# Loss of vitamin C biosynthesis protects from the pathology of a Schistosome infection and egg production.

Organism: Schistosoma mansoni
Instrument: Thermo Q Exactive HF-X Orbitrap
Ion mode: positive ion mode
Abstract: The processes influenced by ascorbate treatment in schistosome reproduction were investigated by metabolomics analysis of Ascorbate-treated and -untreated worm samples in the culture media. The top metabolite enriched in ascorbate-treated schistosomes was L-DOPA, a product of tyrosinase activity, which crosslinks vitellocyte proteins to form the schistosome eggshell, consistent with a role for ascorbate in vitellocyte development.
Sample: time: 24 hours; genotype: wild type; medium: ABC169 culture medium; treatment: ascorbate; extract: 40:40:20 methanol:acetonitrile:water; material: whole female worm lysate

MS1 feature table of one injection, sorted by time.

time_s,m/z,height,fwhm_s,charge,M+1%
622,184.073,3.0e5,9,-,-
622,160.060,2.5e5,14,-,-
622,118.084,2.1e5,21,-,-
622,819.144,1.9e5,16,-,-
622,212.088,1.8e5,17,-,-
622,118.110,1.7e5,13,-,-
622,744.586,1.7e5,16,-,-
622,140.994,1.6e5,17,-,-
622,819.342,1.4e5,10,-,-
622,328.930,9.1e4,8,-,-
622,257.149,8.5e4,28,-,-
622,782.568,6.8e4,15,-,-
622,213.094,6.4e4,42,-,-
624,277.102,1.5e6,10,1,8
624,310.200,1.3e5,35,-,-
624,118.065,8.0e4,9,-,-
624,112.075,8.0e4,7,-,-
624,365.206,7.3e4,26,-,-
624,284.221,7.2e4,14,-,-
624,627.937,7.0e4,11,-,-
624,150.112,6.3e4,10,-,-
624,164.128,6.3e4,14,-,-
625,208.982,4.1e5,10,-,-
625,262.200,2.0e5,184,-,-
625,204.026,1.1e5,15,-,-
625,145.133,6.5e4,8,-,-
625,134.044,5.6e4,8,-,-
626,146.980,2.2e5,40,-,-
626,294.835,1.7e5,11,-,-
626,100.075,1.1e5,29,-,-
626,455.842,7.3e4,5,-,-
626,148.096,6.9e4,36,-,-
626,306.074,5.3e4,9,-,-
627,212.101,3.0e5,9,-,-
627,212.152,1.6e5,16,-,-
627,212.103,1.5e5,16,-,-
627,212.037,1.3e5,18,-,-
627,137.983,7.4e4,5,-,-
627,212.105,6.1e4,10,-,-
628,174.886,1.5e5,9,-,-
